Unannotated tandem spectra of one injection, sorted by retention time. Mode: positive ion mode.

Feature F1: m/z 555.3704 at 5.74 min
- 159.066:6%
- 169.050:8%
- 187.059:8%
- 211.132:51%
- 212.136:10%
- 239.161:38%
- 270.212:7%
- 286.188:10%
- 313.094:12%
- 357.189:81%
- 358.190:17%
- 385.222:30%
- 409.295:100%
- 410.298:35%
- 411.221:6%
- 413.224:6%
- 437.235:9%
- 553.349:6%

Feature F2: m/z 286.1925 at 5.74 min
- 133.047:10%
- 146.070:13%
- 147.065:36%
- 159.070:12%
- 160.071:12%
- 162.056:23%
- 168.080:17%
- 174.057:21%
- 175.064:80%
- 176.081:25%
- 186.058:100%
- 187.060:19%
- 187.128:14%
- 188.070:36%
- 189.068:20%
- 200.054:16%
- 202.091:14%
- 273.102:11%

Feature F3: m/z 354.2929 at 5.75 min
- 159.071:99%
- 160.071:32%
- 172.080:100%
- 174.080:29%
- 175.996:24%
- 185.091:24%
- 198.093:14%
- 200.108:24%
- 209.087:19%
- 209.189:23%
- 214.168:19%
- 219.178:27%
- 242.162:20%
- 253.155:19%
- 261.179:17%
- 271.098:18%
- 312.268:14%
- 352.266:26%

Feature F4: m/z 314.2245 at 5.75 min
- 157.053:42%
- 174.057:26%
- 175.065:100%
- 176.076:31%
- 186.059:63%
- 188.072:69%
- 189.084:33%
- 197.018:34%
- 202.096:26%
- 210.093:26%
- 232.054:26%
- 237.111:25%
- 258.231:25%
- 272.191:26%
- 296.200:32%
- 296.332:32%
- 310.172:37%
- 312.357:47%

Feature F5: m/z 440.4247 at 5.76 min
- 102.091:25%
- 217.906:12%
- 250.868:15%
- 283.265:42%
- 284.253:7%
- 298.156:7%
- 300.292:16%
- 326.306:9%
- 340.321:100%
- 341.327:21%
- 366.346:8%
- 384.348:8%

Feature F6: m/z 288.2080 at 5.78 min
- 146.064:26%
- 147.062:5%
- 158.059:6%
- 159.065:7%
- 162.058:6%
- 170.061:5%
- 174.062:5%
- 175.068:84%
- 176.070:12%
- 186.058:55%
- 187.062:8%
- 188.070:23%
- 189.075:6%
- 200.076:18%
- 226.090:5%
- 228.139:6%
- 237.121:6%
- 286.182:100%

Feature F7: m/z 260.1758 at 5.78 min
- 146.061:27%
- 147.070:14%
- 159.069:24%
- 172.078:9%
- 173.083:9%
- 175.066:100%
- 176.068:10%
- 177.072:12%
- 186.079:14%
- 188.077:9%
- 200.117:14%
- 203.076:18%
- 245.197:14%
- 258.160:14%

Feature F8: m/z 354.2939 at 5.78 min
- 132.086:13%
- 159.072:29%
- 160.071:17%
- 172.076:100%
- 173.083:13%
- 175.068:14%
- 184.069:17%
- 185.082:13%
- 186.094:45%
- 198.102:27%
- 199.009:12%
- 199.090:16%
- 200.126:14%
- 220.180:11%
- 242.153:10%
- 284.214:14%
- 314.272:15%
- 352.264:39%

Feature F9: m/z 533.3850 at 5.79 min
- 69.070:6%
- 97.065:8%
- 97.101:6%
- 112.122:4%
- 125.097:10%
- 135.119:33%
- 136.116:5%
- 139.120:8%
- 153.129:69%
- 163.151:88%
- 164.148:7%
- 171.138:42%
- 172.145:8%
- 181.160:100%
- 182.164:7%
- 199.171:41%
- 364.178:5%
- 513.293:5%

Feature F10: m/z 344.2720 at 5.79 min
- 140.146:11%
- 159.068:24%
- 163.053:12%
- 170.094:17%
- 172.075:14%
- 176.064:27%
- 186.095:13%
- 189.093:19%
- 211.843:11%
- 214.131:16%
- 228.129:12%
- 228.273:20%
- 244.131:20%
- 244.200:12%
- 246.116:17%
- 341.216:10%
- 342.247:100%

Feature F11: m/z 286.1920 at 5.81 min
- 146.066:12%
- 147.072:17%
- 159.072:25%
- 160.075:11%
- 172.070:7%
- 173.134:7%
- 174.056:10%
- 175.065:48%
- 177.064:6%
- 182.060:7%
- 186.056:100%
- 187.058:26%
- 188.073:20%
- 192.076:7%
- 198.103:6%
- 200.076:8%
- 212.131:6%
- 243.136:8%

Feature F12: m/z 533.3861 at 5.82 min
- 69.070:6%
- 81.071:6%
- 95.087:8%
- 97.066:8%
- 111.090:10%
- 121.108:5%
- 135.119:36%
- 136.124:5%
- 139.118:9%
- 153.130:75%
- 154.133:9%
- 163.151:95%
- 164.154:10%
- 171.141:57%
- 181.161:100%
- 182.168:14%
- 199.172:47%
- 200.178:5%

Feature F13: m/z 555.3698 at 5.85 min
- 187.065:10%
- 211.133:54%
- 212.134:9%
- 239.163:13%
- 240.162:10%
- 273.139:4%
- 288.204:4%
- 296.212:3%
- 297.216:4%
- 316.151:7%
- 340.330:4%
- 357.191:81%
- 358.191:9%
- 385.218:22%
- 386.221:5%
- 409.293:100%
- 410.297:22%
- 411.301:5%

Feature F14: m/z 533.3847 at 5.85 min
- 83.086:6%
- 93.066:5%
- 95.087:14%
- 97.065:6%
- 109.105:4%
- 111.114:13%
- 121.103:5%
- 135.119:23%
- 153.128:81%
- 154.131:16%
- 163.151:79%
- 164.153:6%
- 171.139:31%
- 172.142:5%
- 181.159:100%
- 182.162:7%
- 199.171:35%
- 200.175:5%

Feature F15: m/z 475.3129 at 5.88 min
- 147.116:11%
- 243.145:6%
- 251.049:100%
- 252.041:9%
- 260.016:10%
- 270.175:7%
- 307.111:75%
- 308.099:21%
- 311.251:6%
- 363.170:53%
- 364.174:10%
- 473.337:7%

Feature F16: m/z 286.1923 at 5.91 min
- 144.082:7%
- 146.064:13%
- 147.069:17%
- 159.067:8%
- 160.071:5%
- 171.068:7%
- 174.059:7%
- 175.065:39%
- 176.066:9%
- 183.059:6%
- 184.085:8%
- 186.055:100%
- 187.067:8%
- 188.071:30%
- 189.083:7%
- 200.064:6%
- 202.090:12%
- 226.131:6%

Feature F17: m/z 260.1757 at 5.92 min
- 130.065:11%
- 136.079:15%
- 147.073:18%
- 156.049:12%
- 175.062:100%
- 176.066:10%
- 186.054:13%
- 187.056:16%
- 188.082:11%
- 242.163:8%
- 258.159:11%

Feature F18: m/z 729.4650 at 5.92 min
- 169.050:20%
- 239.168:35%
- 253.257:9%
- 259.164:8%
- 315.105:48%
- 330.105:8%
- 333.109:16%
- 363.174:16%
- 385.229:14%
- 394.246:8%
- 419.222:9%
- 437.328:100%
- 438.325:11%
- 439.319:8%
- 442.293:9%
- 531.283:37%
- 583.381:16%
- 584.382:15%

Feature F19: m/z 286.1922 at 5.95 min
- 133.077:7%
- 146.065:12%
- 147.064:10%
- 159.068:9%
- 172.074:6%
- 174.057:7%
- 175.065:88%
- 176.075:8%
- 186.057:100%
- 187.057:14%
- 188.072:22%
- 199.073:6%
- 201.076:11%
- 202.088:8%
- 225.107:5%
- 243.146:10%
- 258.150:5%
- 284.325:6%

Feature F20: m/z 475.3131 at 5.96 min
- 161.130:9%
- 251.044:87%
- 251.132:9%
- 252.052:18%
- 253.044:14%
- 307.112:49%
- 309.108:10%
- 335.232:6%
- 363.180:100%
- 364.175:7%
- 365.179:5%
- 409.193:7%

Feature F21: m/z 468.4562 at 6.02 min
- 84.083:6%
- 93.072:7%
- 102.094:17%
- 173.075:6%
- 251.152:7%
- 267.272:11%
- 268.252:6%
- 311.301:59%
- 312.209:6%
- 312.301:4%
- 322.095:6%
- 328.335:12%
- 363.231:7%
- 366.331:6%
- 368.358:100%
- 369.351:13%

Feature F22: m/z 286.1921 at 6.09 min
- 133.055:12%
- 146.065:20%
- 147.070:11%
- 159.069:10%
- 175.064:79%
- 176.076:13%
- 184.087:11%
- 185.083:9%
- 186.058:100%
- 188.072:54%
- 192.067:8%
- 197.135:8%
- 198.112:11%
- 201.074:10%
- 202.093:14%
- 212.103:9%
- 242.133:10%
- 268.189:11%

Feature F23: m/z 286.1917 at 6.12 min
- 104.052:9%
- 132.086:15%
- 146.061:29%
- 147.072:9%
- 159.073:13%
- 162.062:15%
- 172.079:8%
- 175.064:80%
- 186.060:100%
- 187.056:9%
- 188.074:27%
- 189.081:16%
- 200.072:16%
- 201.077:20%
- 215.122:10%
- 216.095:9%
- 270.176:10%
- 284.688:12%

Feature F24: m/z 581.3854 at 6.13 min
- 172.070:18%
- 214.011:17%
- 239.166:73%
- 241.162:16%
- 244.131:15%
- 245.038:13%
- 261.108:14%
- 316.231:14%
- 331.149:14%
- 385.219:100%
- 421.219:16%
- 435.304:86%
- 436.311:29%
- 439.234:17%
- 479.278:33%
- 556.507:20%
- 563.378:25%
- 564.365:16%

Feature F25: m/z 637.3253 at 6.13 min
- 147.131:12%
- 168.006:11%
- 177.166:10%
- 184.078:10%
- 239.049:9%
- 259.185:9%
- 287.199:13%
- 295.160:8%
- 337.031:53%
- 338.016:13%
- 339.036:8%
- 344.243:10%
- 393.089:25%
- 525.179:60%
- 526.187:11%
- 527.163:10%
- 581.233:100%
- 582.242:21%

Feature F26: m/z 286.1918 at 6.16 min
- 146.060:60%
- 147.068:35%
- 156.065:10%
- 159.073:9%
- 161.049:8%
- 174.058:11%
- 175.062:100%
- 176.074:21%
- 177.013:8%
- 183.076:12%
- 184.076:37%
- 186.057:75%
- 187.058:36%
- 188.072:26%
- 189.075:22%
- 200.072:22%
- 202.088:17%
- 284.322:14%

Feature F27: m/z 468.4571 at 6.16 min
- 167.098:7%
- 233.085:6%
- 250.122:5%
- 310.296:5%
- 311.295:57%
- 312.305:8%
- 328.325:18%
- 368.350:100%
- 368.719:5%
- 369.351:13%
- 380.672:5%
- 383.126:5%
- 395.450:6%
- 465.342:5%
- 466.402:8%

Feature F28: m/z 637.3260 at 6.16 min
- 147.120:41%
- 155.095:12%
- 239.045:21%
- 241.083:13%
- 254.968:14%
- 261.004:20%
- 295.116:12%
- 337.023:55%
- 393.090:58%
- 437.116:13%
- 469.338:14%
- 525.181:55%
- 526.167:31%
- 563.051:14%
- 581.242:100%
- 582.253:61%
- 583.235:20%
- 634.868:16%

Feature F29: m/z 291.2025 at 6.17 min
- 143.081:9%
- 159.057:8%
- 165.069:11%
- 172.073:5%
- 175.068:17%
- 176.074:9%
- 177.072:10%
- 184.065:7%
- 189.072:14%
- 198.102:6%
- 202.115:7%
- 207.111:13%
- 210.106:8%
- 269.171:6%
- 270.186:7%
- 282.219:8%
- 288.189:24%
- 289.203:100%

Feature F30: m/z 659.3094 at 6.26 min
- 83.046:100%
- 199.109:100%
- 269.099:77%
- 363.255:74%
- 367.128:81%
- 378.301:87%
- 582.255:94%

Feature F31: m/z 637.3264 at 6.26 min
- 83.046:4%
- 147.115:12%
- 239.050:4%
- 260.981:6%
- 286.174:5%
- 295.115:11%
- 337.026:47%
- 338.026:6%
- 371.157:3%
- 393.090:57%
- 394.099:5%
- 469.114:6%
- 470.121:5%
- 525.181:41%
- 526.185:9%
- 581.244:100%
- 582.246:44%
- 583.261:7%

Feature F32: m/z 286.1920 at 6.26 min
- 147.076:12%
- 158.062:13%
- 159.071:16%
- 174.055:14%
- 175.070:79%
- 184.078:27%
- 184.806:19%
- 186.056:100%
- 187.062:22%
- 188.075:41%
- 199.091:14%
- 200.109:14%
- 202.089:18%
- 203.086:19%
- 212.107:15%
- 241.133:13%
- 258.181:17%
- 284.204:18%

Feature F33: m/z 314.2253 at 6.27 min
- 88.074:42%
- 146.060:48%
- 147.074:24%
- 159.082:22%
- 175.066:100%
- 176.065:29%
- 186.053:36%
- 188.075:36%
- 202.084:18%
- 226.093:37%
- 268.273:24%
- 272.192:30%
- 296.345:31%

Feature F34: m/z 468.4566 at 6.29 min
- 83.092:4%
- 84.089:4%
- 85.097:7%
- 102.095:7%
- 128.096:5%
- 311.298:95%
- 312.301:17%
- 328.320:10%
- 329.315:7%
- 368.352:100%
- 369.365:7%
- 370.336:5%
- 403.310:6%
- 411.247:5%
- 412.380:6%
- 414.394:4%

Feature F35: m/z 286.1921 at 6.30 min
- 106.098:9%
- 132.065:9%
- 146.064:24%
- 147.066:13%
- 149.083:10%
- 162.054:10%
- 175.063:68%
- 184.079:15%
- 186.057:100%
- 187.060:8%
- 188.075:28%
- 196.081:12%
- 202.093:11%
- 217.118:9%
- 232.172:10%
- 235.143:8%
- 241.133:14%
- 272.204:18%

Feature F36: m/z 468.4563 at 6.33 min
- 85.068:6%
- 97.099:13%
- 102.096:25%
- 176.073:8%
- 184.165:8%
- 270.218:5%
- 310.308:5%
- 311.298:80%
- 312.303:11%
- 313.293:5%
- 328.323:16%
- 329.324:5%
- 334.253:5%
- 339.119:5%
- 368.356:100%
- 369.361:36%
- 394.365:6%
- 465.366:8%

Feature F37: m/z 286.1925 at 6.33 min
- 144.074:16%
- 146.066:28%
- 154.065:12%
- 158.062:16%
- 159.074:14%
- 173.084:23%
- 174.058:60%
- 175.066:100%
- 186.061:100%
- 187.063:43%
- 188.073:33%
- 194.069:13%
- 212.113:14%
- 215.085:12%
- 272.205:20%
- 273.213:14%
- 282.070:16%
- 284.306:25%

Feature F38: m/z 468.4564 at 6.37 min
- 67.051:5%
- 102.093:7%
- 107.091:5%
- 201.119:7%
- 214.122:6%
- 311.294:55%
- 312.298:24%
- 328.323:37%
- 329.319:6%
- 344.231:7%
- 352.188:5%
- 354.321:6%
- 355.738:5%
- 368.354:100%
- 369.358:23%
- 393.235:4%
- 450.409:5%
- 466.320:4%

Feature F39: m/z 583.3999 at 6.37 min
- 159.065:13%
- 174.091:12%
- 187.056:22%
- 239.164:100%
- 267.197:12%
- 286.171:41%
- 296.209:14%
- 298.215:12%
- 311.304:27%
- 357.189:23%
- 368.354:57%
- 369.361:32%
- 385.221:70%
- 386.220:28%
- 437.323:83%
- 438.330:12%
- 448.274:11%
- 467.263:12%

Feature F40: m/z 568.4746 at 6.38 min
- 81.077:5%
- 102.092:6%
- 123.119:12%
- 219.189:5%
- 258.150:6%
- 272.202:5%
- 284.193:5%
- 286.177:8%
- 294.053:10%
- 295.063:5%
- 311.301:15%
- 312.297:5%
- 328.292:5%
- 368.351:100%
- 369.356:31%
- 394.370:5%
- 483.305:5%
- 568.467:5%

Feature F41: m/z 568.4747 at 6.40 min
- 81.071:5%
- 123.119:22%
- 244.141:7%
- 266.251:5%
- 284.182:9%
- 286.195:7%
- 288.048:5%
- 294.065:23%
- 295.065:9%
- 311.298:51%
- 312.299:15%
- 313.200:6%
- 314.216:5%
- 318.171:6%
- 324.077:7%
- 354.315:5%
- 368.350:100%
- 369.358:25%

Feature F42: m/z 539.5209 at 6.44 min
- 83.086:12%
- 97.061:9%
- 111.085:15%
- 121.095:9%
- 163.161:10%
- 171.134:9%
- 181.149:11%
- 195.171:14%
- 216.104:10%
- 223.209:28%
- 227.205:10%
- 236.238:11%
- 247.245:30%
- 257.248:43%
- 258.266:10%
- 265.253:69%
- 496.296:100%
- 497.286:20%

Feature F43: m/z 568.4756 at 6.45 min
- 83.086:8%
- 93.071:7%
- 109.102:8%
- 123.118:12%
- 139.112:8%
- 149.136:24%
- 163.150:11%
- 176.902:9%
- 177.165:7%
- 181.166:10%
- 247.242:29%
- 265.249:28%
- 266.070:10%
- 283.265:9%
- 294.063:54%
- 311.297:22%
- 368.355:100%
- 369.355:34%

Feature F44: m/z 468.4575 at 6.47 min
- 84.083:10%
- 85.065:8%
- 102.094:14%
- 166.177:7%
- 184.165:5%
- 252.872:7%
- 289.005:6%
- 298.212:5%
- 300.208:5%
- 311.296:100%
- 312.299:21%
- 328.325:24%
- 368.215:6%
- 368.354:97%
- 369.356:32%
- 394.380:6%
- 429.236:6%
- 465.507:6%

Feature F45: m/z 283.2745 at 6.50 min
- 73.067:6%
- 83.087:6%
- 91.054:7%
- 95.084:6%
- 105.069:14%
- 109.103:8%
- 120.060:11%
- 143.082:7%
- 161.082:6%
- 163.122:9%
- 183.069:24%
- 184.087:6%
- 186.057:25%
- 188.078:8%
- 200.071:6%
- 210.091:11%
- 226.099:100%
- 227.106:9%

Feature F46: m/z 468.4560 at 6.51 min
- 81.071:8%
- 102.089:8%
- 123.117:7%
- 137.137:6%
- 167.173:6%
- 177.005:8%
- 184.174:11%
- 198.184:7%
- 260.172:6%
- 267.262:6%
- 294.209:6%
- 311.302:48%
- 314.127:8%
- 328.326:18%
- 329.327:9%
- 368.351:100%
- 369.355:22%
- 412.381:8%

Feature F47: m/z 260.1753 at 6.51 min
- 146.063:18%
- 147.066:9%
- 159.074:7%
- 170.070:10%
- 174.066:11%
- 175.067:100%
- 176.068:10%
- 186.057:8%
- 187.057:7%
- 188.078:17%
- 189.137:7%
- 258.161:9%

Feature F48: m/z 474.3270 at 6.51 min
- 107.091:8%
- 146.117:7%
- 147.120:9%
- 172.118:11%
- 174.033:10%
- 211.047:10%
- 250.065:57%
- 251.073:9%
- 253.177:9%
- 274.173:7%
- 306.127:57%
- 307.117:9%
- 362.187:100%
- 363.190:16%
- 364.193:7%
- 418.283:7%
- 436.279:7%
- 437.304:7%

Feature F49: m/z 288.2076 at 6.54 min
- 120.108:10%
- 128.066:7%
- 146.066:8%
- 147.073:7%
- 159.077:12%
- 163.061:11%
- 174.062:11%
- 175.065:83%
- 176.066:29%
- 184.081:7%
- 186.056:66%
- 187.058:21%
- 188.072:51%
- 189.079:15%
- 190.082:11%
- 192.067:7%
- 202.090:20%
- 286.183:100%

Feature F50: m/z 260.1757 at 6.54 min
- 108.096:10%
- 120.052:6%
- 130.079:6%
- 133.055:7%
- 135.062:10%
- 146.060:15%
- 147.070:13%
- 159.073:8%
- 172.070:6%
- 175.067:100%
- 176.064:11%
- 184.078:6%
- 186.058:21%
- 188.075:13%
- 189.078:8%
- 258.160:15%

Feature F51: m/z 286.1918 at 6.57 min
- 88.080:9%
- 130.065:12%
- 132.042:9%
- 146.061:12%
- 147.062:10%
- 160.040:8%
- 174.056:36%
- 175.063:69%
- 176.068:13%
- 184.070:9%
- 186.057:100%
- 187.060:15%
- 188.071:19%
- 189.080:20%
- 202.090:17%
- 249.136:12%
- 272.192:8%
- 273.213:9%

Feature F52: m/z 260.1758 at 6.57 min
- 133.055:15%
- 146.063:22%
- 147.066:29%
- 159.065:12%
- 175.066:100%
- 176.065:15%
- 177.072:12%
- 184.078:18%
- 186.055:25%
- 188.076:66%
- 258.191:18%

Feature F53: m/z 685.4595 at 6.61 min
- 193.049:96%
- 314.205:79%
- 339.706:100%
- 384.150:96%
- 496.311:79%

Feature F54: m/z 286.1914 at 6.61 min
- 114.954:9%
- 146.063:36%
- 147.066:12%
- 148.072:8%
- 160.080:8%
- 174.054:13%
- 175.066:68%
- 176.073:9%
- 184.078:6%
- 186.058:100%
- 187.059:47%
- 188.072:67%
- 189.073:8%
- 201.138:8%
- 202.091:13%
- 270.187:10%
- 284.204:8%
- 284.301:6%

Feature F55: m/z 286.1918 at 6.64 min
- 130.075:6%
- 144.036:4%
- 146.063:13%
- 147.070:22%
- 159.068:8%
- 172.082:4%
- 174.052:5%
- 175.062:32%
- 176.064:15%
- 186.056:100%
- 187.059:8%
- 188.072:8%
- 198.085:6%
- 199.109:5%
- 202.097:6%
- 236.111:5%
- 240.084:5%
- 284.329:8%

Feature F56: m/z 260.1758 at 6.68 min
- 118.070:11%
- 146.065:26%
- 147.069:17%
- 148.072:13%
- 175.065:100%
- 176.070:22%
- 188.077:17%
- 189.082:27%
- 214.122:11%
- 258.150:22%

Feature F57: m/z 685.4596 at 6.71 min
- 166.103:67%
- 287.182:35%
- 319.287:42%
- 372.152:47%
- 384.143:42%
- 385.225:100%
- 399.275:46%
- 439.225:42%
- 440.201:93%
- 495.261:47%
- 496.254:33%
- 497.313:32%
- 552.369:58%
- 553.359:40%
- 608.388:33%
- 610.420:33%
- 667.462:56%
- 683.563:35%

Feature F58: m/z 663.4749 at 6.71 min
- 213.089:11%
- 286.174:8%
- 289.125:9%
- 307.114:12%
- 327.088:10%
- 363.170:9%
- 383.140:25%
- 384.150:8%
- 439.202:44%
- 440.204:19%
- 495.265:100%
- 496.280:19%
- 543.414:10%
- 551.327:81%
- 552.336:37%
- 553.339:24%
- 607.391:37%
- 608.397:28%

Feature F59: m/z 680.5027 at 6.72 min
- 147.124:11%
- 188.104:12%
- 252.103:13%
- 308.111:11%
- 314.352:12%
- 383.145:23%
- 439.206:40%
- 440.200:27%
- 441.204:10%
- 473.297:10%
- 495.269:47%
- 496.267:43%
- 551.324:100%
- 552.343:20%
- 607.391:45%
- 608.398:27%
- 663.453:34%
- 664.463:10%

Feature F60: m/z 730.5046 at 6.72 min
- 144.082:3%
- 357.242:4%
- 363.267:4%
- 389.239:3%
- 683.580:4%
- 684.147:4%
- 685.437:34%
- 686.440:100%
- 687.439:32%
- 688.449:11%

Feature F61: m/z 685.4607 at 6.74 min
- 89.064:98%
- 260.161:42%
- 269.873:51%
- 273.202:45%
- 288.194:43%
- 314.216:60%
- 383.132:45%
- 387.179:43%
- 495.254:47%
- 496.272:94%
- 498.272:47%
- 528.804:60%
- 538.388:40%
- 558.388:64%
- 567.295:49%
- 633.345:81%
- 656.899:100%
- 666.589:42%

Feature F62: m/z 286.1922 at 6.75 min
- 118.063:16%
- 146.059:19%
- 147.071:11%
- 168.072:16%
- 172.070:16%
- 175.066:69%
- 186.056:100%
- 187.062:18%
- 188.067:43%
- 192.076:12%
- 198.094:19%
- 216.104:22%
- 224.133:12%
- 229.103:8%
- 242.163:12%
- 255.168:9%
- 257.137:10%
- 284.309:8%

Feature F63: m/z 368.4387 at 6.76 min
- 105.043:74%
- 107.084:100%
- 163.143:81%
- 193.208:55%
- 199.118:48%
- 214.767:45%
- 284.290:52%

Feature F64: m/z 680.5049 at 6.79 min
- 137.129:8%
- 154.128:7%
- 286.174:7%
- 383.147:19%
- 425.192:7%
- 439.204:39%
- 440.202:14%
- 495.271:100%
- 496.258:15%
- 551.328:44%
- 552.332:22%
- 553.346:7%
- 607.392:56%
- 608.400:8%
- 642.924:8%
- 653.489:8%
- 663.444:22%
- 664.462:17%

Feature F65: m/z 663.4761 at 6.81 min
- 148.124:3%
- 251.043:3%
- 307.106:4%
- 327.075:12%
- 383.137:34%
- 384.143:14%
- 439.202:57%
- 440.205:12%
- 495.261:100%
- 496.264:34%
- 497.279:4%
- 551.327:51%
- 552.327:18%
- 553.336:4%
- 607.381:24%
- 608.389:9%
- 609.391:4%

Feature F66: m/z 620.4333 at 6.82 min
- 116.022:89%
- 133.091:77%
- 144.081:89%
- 184.068:54%
- 188.103:86%
- 244.120:66%
- 309.891:91%
- 323.203:57%
- 409.152:63%
- 417.236:91%
- 440.224:71%
- 484.353:63%
- 499.365:66%
- 538.592:100%
- 544.406:57%
- 577.324:71%
- 579.363:80%
- 618.035:60%

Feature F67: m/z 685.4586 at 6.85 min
- 298.276:81%
- 312.297:100%
- 313.943:64%
- 343.201:92%
- 363.167:69%
- 420.145:58%
- 551.326:42%
- 552.331:58%
- 598.278:53%
- 607.323:81%
- 683.425:56%

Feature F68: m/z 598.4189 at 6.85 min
- 133.083:38%
- 166.094:31%
- 177.114:33%
- 326.777:39%
- 333.191:26%
- 357.131:28%
- 365.223:30%
- 375.267:38%
- 437.314:28%
- 481.244:24%
- 570.194:26%
- 596.302:100%

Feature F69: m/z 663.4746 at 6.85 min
- 307.121:4%
- 327.080:14%
- 363.156:3%
- 383.147:25%
- 384.145:8%
- 405.152:4%
- 419.231:5%
- 439.202:53%
- 440.211:7%
- 441.207:3%
- 495.265:100%
- 496.272:27%
- 497.280:7%
- 551.323:78%
- 552.335:26%
- 553.314:4%
- 607.387:25%
- 608.395:13%

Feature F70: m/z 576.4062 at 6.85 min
- 147.119:39%
- 221.135:36%
- 235.063:80%
- 242.996:33%
- 289.177:35%
- 305.085:45%
- 327.180:38%
- 347.180:100%
- 368.140:39%
- 398.266:33%
- 429.195:47%
- 431.151:50%
- 467.226:33%
- 487.205:58%
- 488.190:50%
- 508.278:47%
- 537.311:67%
- 539.243:35%

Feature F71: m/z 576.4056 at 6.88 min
- 116.022:45%
- 124.080:100%
- 240.954:37%
- 291.187:43%
- 298.222:51%
- 310.116:39%
- 312.297:49%
- 379.217:37%
- 456.460:49%
- 537.321:82%
- 568.417:47%
- 570.165:37%
- 573.394:47%

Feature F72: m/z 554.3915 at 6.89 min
- 87.042:100%
- 177.106:53%
- 195.081:70%
- 254.262:63%
- 287.144:49%
- 301.190:53%
- 326.259:56%
- 409.282:63%
- 465.254:63%
- 471.341:56%
- 490.744:49%
- 492.397:51%
- 534.386:44%
- 541.659:58%
- 551.323:53%

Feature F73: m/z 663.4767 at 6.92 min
- 251.045:4%
- 307.120:4%
- 327.073:8%
- 383.140:37%
- 384.146:7%
- 439.202:70%
- 440.204:13%
- 495.264:100%
- 496.271:35%
- 497.267:7%
- 551.327:83%
- 552.329:27%
- 553.327:8%
- 607.393:32%
- 608.389:5%

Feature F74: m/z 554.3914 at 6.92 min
- 211.148:56%
- 236.993:100%
- 244.140:69%
- 273.175:69%
- 286.184:64%
- 309.197:69%
- 341.281:78%
- 377.234:56%
- 427.297:78%
- 438.236:56%
- 439.184:61%
- 500.379:58%
- 523.291:69%
- 551.357:67%
- 551.645:83%
- 552.320:53%
- 552.588:67%

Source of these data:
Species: Pseudomonas aeruginosa
Acquired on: microTOF LC
Study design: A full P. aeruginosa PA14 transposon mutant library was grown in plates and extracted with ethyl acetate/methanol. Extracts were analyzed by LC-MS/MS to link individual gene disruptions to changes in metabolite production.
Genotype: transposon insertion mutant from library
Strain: PA14
Extract: ethyl acetate/methanol
Dataset: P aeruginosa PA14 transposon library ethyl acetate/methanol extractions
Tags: proteomics
